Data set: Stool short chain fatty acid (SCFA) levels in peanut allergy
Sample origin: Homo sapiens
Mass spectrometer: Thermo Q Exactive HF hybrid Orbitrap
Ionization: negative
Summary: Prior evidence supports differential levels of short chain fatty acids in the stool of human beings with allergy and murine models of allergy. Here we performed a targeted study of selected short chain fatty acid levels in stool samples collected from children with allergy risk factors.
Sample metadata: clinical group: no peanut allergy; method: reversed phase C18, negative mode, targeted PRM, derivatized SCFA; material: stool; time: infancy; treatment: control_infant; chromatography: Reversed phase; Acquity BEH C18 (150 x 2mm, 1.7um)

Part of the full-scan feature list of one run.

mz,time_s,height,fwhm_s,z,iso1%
363.1328,577,6.9e4,66,-,-
254.0685,577,6.8e4,18,-,-
337.1534,577,6.6e4,5,-,-
350.1484,577,6.6e4,13,-,-
194.0759,577,6.5e4,21,-,-
202.0386,577,6.4e4,35,-,-
326.1010,577,6.4e4,15,-,-
311.1012,577,6.3e4,29,-,-
189.0605,577,6.3e4,12,-,-
170.0352,577,6.3e4,20,-,-
180.0520,577,6.3e4,55,-,-
263.0787,577,6.1e4,9,-,-
367.1275,577,6.1e4,21,-,-
163.0981,577,6.0e4,5,-,-
268.1205,577,6.0e4,6,-,-
198.0668,577,5.9e4,7,-,-
262.0847,577,5.8e4,30,-,-
281.0900,577,5.8e4,10,-,-
261.0741,577,5.6e4,25,-,-
229.1204,577,5.5e4,5,-,-
281.0795,577,5.5e4,4,-,-
281.1269,577,5.4e4,3,-,-
154.0249,577,5.3e4,42,-,-
200.0825,577,5.1e4,13,-,-
290.1009,577,5.1e4,13,-,-
156.0405,577,1.1e5,62,-,-
284.1154,577,7.5e4,42,-,-
241.0730,577,6.3e4,44,-,-
378.1435,577,6.2e4,10,-,-
346.1271,577,6.0e4,14,-,-
341.1118,577,5.9e4,11,-,-
324.1326,577,5.6e4,19,-,-
352.1279,577,5.6e4,18,-,-
315.1326,578,5.8e4,5,-,-
163.0252,579,5.7e4,3,-,-
354.1435,579,5.7e4,4,-,-
231.0630,579,5.5e4,9,-,-
349.1533,579,5.1e4,10,-,-
185.0654,579,5.1e4,4,-,-
239.1227,580,4.1e7,6,1,12
